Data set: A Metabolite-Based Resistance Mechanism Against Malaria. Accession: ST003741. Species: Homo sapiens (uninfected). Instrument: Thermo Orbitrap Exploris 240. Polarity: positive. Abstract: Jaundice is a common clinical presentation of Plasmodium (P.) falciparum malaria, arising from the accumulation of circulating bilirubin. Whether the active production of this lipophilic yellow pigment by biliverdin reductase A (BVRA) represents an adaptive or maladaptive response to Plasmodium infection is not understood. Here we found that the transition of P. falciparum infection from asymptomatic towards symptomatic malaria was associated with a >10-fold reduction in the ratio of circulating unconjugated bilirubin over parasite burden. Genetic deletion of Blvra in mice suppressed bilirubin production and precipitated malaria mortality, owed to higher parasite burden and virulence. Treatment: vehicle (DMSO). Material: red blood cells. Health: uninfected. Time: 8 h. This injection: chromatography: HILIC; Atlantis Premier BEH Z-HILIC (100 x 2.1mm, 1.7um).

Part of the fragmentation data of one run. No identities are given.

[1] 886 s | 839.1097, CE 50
Product m/z = 94.8035 110.0714 156.6527 225.5618 283.0422 645.8069
Abund = 0.356 1.000 0.376 0.391 0.378 0.358

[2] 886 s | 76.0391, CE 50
Product m/z = 41.0979 44.3493 52.4037 68.0751 76.0393
Abund = 0.813 0.847 0.959 0.797 1.000

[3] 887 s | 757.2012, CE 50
Product m/z = 405.2228 654.3608 745.6069 754.9064
Abund = 0.470 0.631 0.571 1.000

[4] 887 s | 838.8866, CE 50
Product m/z = 105.0457 110.0713 120.0810 129.1028 383.1766 409.2915 650.9594
Abund = 0.326 1.000 0.376 0.423 0.405 0.340 0.383

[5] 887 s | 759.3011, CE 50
Product m/z = 741.7427 750.8436
Abund = 0.723 1.000

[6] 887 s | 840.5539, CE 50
Product m/z = 438.3539 767.4470 833.0006
Abund = 0.616 1.000 0.701

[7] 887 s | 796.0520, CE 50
Product m/z = 455.7966 544.0485
Abund = 1.000 0.985

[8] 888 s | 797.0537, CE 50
Product m/z = 428.2523 467.1885 538.2282 553.3124 598.5564 608.3347 622.2948 630.6777 654.3619 655.3616 656.3672 767.4497 768.4323 797.0554
Abund = 0.312 0.549 0.466 0.751 0.361 0.380 0.346 0.460 0.915 0.585 0.625 1.000 0.462 0.611

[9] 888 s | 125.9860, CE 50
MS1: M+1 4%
Product m/z = 41.9318 84.9598 108.0442
Abund = 0.563 0.994 1.000

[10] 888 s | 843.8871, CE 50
Product m/z = 654.3594
Abund = 1.000

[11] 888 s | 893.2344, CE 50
Product m/z = 654.3587 709.3628 767.4467
Abund = 1.000 0.856 0.773

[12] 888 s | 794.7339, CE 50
Product m/z = 127.5811 164.4236 205.0706 228.4235 341.8017 379.5152 544.1759
Abund = 0.484 0.565 0.543 1.000 0.593 0.567 0.546

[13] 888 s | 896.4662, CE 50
Product m/z = 497.8508 644.3525
Abund = 0.987 1.000

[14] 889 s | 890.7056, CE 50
Product m/z = 412.2196 466.2738 467.1885 484.2904 524.2494 553.3096 593.3275 599.3393 637.3352 654.3611 655.3719 656.3674 664.3476 693.3738 728.9004 741.4089 749.4349 767.4404 768.4487 772.4265 773.4257 792.4224 807.4244 813.4196 820.4860 840.4327 843.4575 851.4537 864.4750 866.5034 876.4878
Abund = 0.191 0.195 0.250 0.244 0.233 0.433 0.206 0.184 0.238 0.759 0.473 0.386 0.189 0.259 0.319 0.228 0.328 1.000 0.212 0.339 0.245 0.236 0.184 0.233 0.298 0.193 0.192 0.273 0.262 0.399 0.221

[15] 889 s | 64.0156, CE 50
Product m/z = 49.8533 50.5440 53.2235 55.3148
Abund = 1.000 0.950 0.847 0.910

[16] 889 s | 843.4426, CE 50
Product m/z = 446.2485 463.5789 540.5399 655.2490 693.6078 722.1329 737.7797 742.6776 771.4276 810.9805
Abund = 0.806 0.922 0.833 0.818 0.862 0.772 0.817 0.986 1.000 0.921

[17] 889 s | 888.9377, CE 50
Product m/z = 110.0716 124.1426 129.1034 130.1333 167.8574 186.9500 238.9456 368.4274 830.4045
Abund = 1.000 0.253 0.403 0.254 0.273 0.278 0.291 0.295 0.301

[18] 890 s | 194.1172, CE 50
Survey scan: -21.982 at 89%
Product m/z = 58.0649 60.0416 60.0520 135.0437 194.1164
Abund = 0.278 0.125 0.107 1.000 0.641

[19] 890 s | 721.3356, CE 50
Product m/z = 1144.7646 1432.9553 3789.6436
Abund = 0.861 0.915 1.000

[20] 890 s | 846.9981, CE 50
Product m/z = 909.0208 1128.1647 2429.3706 3853.7104 5739.2656 5796.1045
Abund = 0.668 0.597 0.773 0.803 0.907 1.000

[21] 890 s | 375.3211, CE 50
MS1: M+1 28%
Product m/z = 59.7142 69.8108 146.2245 228.4272
Abund = 0.610 0.722 0.631 1.000

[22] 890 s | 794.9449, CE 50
Product m/z = 114.1161 114.5951 216.6693 337.6896 442.4144
Abund = 0.860 0.919 0.749 1.000 0.912

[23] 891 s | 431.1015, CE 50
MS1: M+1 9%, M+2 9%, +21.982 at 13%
Product m/z = 83.0609 84.0444 85.0398 126.0343 130.0501 131.0461 137.0670 177.0329 231.0445 302.0591 397.7717
Abund = 0.357 0.978 0.516 0.650 0.982 0.481 0.362 1.000 0.844 0.673 0.326

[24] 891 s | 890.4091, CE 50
Product m/z = 400.1619 423.1900 476.2668 480.6208 528.2410 538.2298 546.2552 553.3106 654.3563 655.3652 656.3714 720.3802 737.4069 759.9147 767.4402 768.4465 772.4126 820.4876 853.6794 853.8845 866.5126
Abund = 0.363 0.243 0.217 0.179 0.344 0.250 0.237 0.383 0.689 0.438 0.370 0.229 0.328 0.296 1.000 0.480 0.337 0.613 0.234 0.254 0.519

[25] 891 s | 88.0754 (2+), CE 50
Product m/z = 42.2395 43.0178 63.2160 64.6958 70.0650 88.0756 120.3269 128.4433
Abund = 0.089 0.173 0.082 0.076 0.533 1.000 0.097 0.076

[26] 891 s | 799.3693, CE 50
Product m/z = 730.6980
Abund = 1.000

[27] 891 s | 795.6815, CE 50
Product m/z = 84.0810 110.0714 123.0558 181.1960 374.0607 374.7856
Abund = 0.962 1.000 0.883 0.780 0.833 0.786

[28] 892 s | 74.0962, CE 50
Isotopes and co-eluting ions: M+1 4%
Product m/z = 46.0651 74.0963
Abund = 0.114 1.000

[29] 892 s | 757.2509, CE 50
Product m/z = 527.5020 553.3126 654.3571
Abund = 0.703 0.660 1.000

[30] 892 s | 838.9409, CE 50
Product m/z = 103.1868 110.0713 115.3560 119.2139
Abund = 0.323 1.000 0.335 0.357

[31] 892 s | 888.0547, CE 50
Product m/z = 110.0713 123.4399 168.4198 176.4058 201.8880 211.4439 228.4287 260.6034 402.5966
Abund = 1.000 0.347 0.342 0.404 0.413 0.386 0.699 0.378 0.472

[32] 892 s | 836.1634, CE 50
Product m/z = 110.0713 148.0718 184.7783 748.3884
Abund = 1.000 0.504 0.474 0.515

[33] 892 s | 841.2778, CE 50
Product m/z = 412.2212 466.2807 467.1887 484.2806 524.2454 527.7994 538.2245 546.2574 553.3127 593.3336 637.3329 654.3582 655.3625 656.3641 670.3771 693.3870 708.3567 747.3986 749.4423 750.4284 751.4365 767.4401 768.4435 772.4235 772.9270 773.4266 808.4590 813.4223 820.4808 827.4631 836.4326
Abund = 0.185 0.171 0.275 0.227 0.227 0.193 0.267 0.199 0.500 0.257 0.267 0.896 0.298 0.256 0.217 0.380 0.185 0.175 0.396 0.185 0.230 1.000 0.262 0.418 0.285 0.441 0.227 0.319 0.424 0.200 0.223

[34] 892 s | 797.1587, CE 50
Product m/z = 467.1915 524.2452 553.3102 607.1361 637.3206 654.3603 693.3903 749.4504 750.4349 767.4421
Abund = 0.479 0.288 0.553 0.226 0.282 1.000 0.280 0.286 0.286 0.963

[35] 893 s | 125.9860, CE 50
Product m/z = 42.3798 42.6136 67.2469 69.7488 84.9597 108.0446 123.6724
Abund = 0.445 0.388 0.463 0.470 1.000 0.683 0.421

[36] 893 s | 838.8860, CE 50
Product m/z = 110.0714 129.1005 210.9038 379.8681 486.7459
Abund = 1.000 0.483 0.441 0.441 0.514

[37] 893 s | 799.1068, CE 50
Product m/z = 448.0489
Abund = 1.000

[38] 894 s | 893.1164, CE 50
Product m/z = 654.3519 765.8385
Abund = 1.000 0.818

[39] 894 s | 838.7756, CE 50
Product m/z = 110.0714 111.9206 120.0812 129.1026 200.2572 325.0165
Abund = 1.000 0.444 0.737 0.497 0.539 0.510

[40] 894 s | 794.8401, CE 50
Product m/z = 110.0714 221.1921 285.8127 344.8003 479.5524 543.4312
Abund = 1.000 0.683 0.676 0.680 0.780 0.786
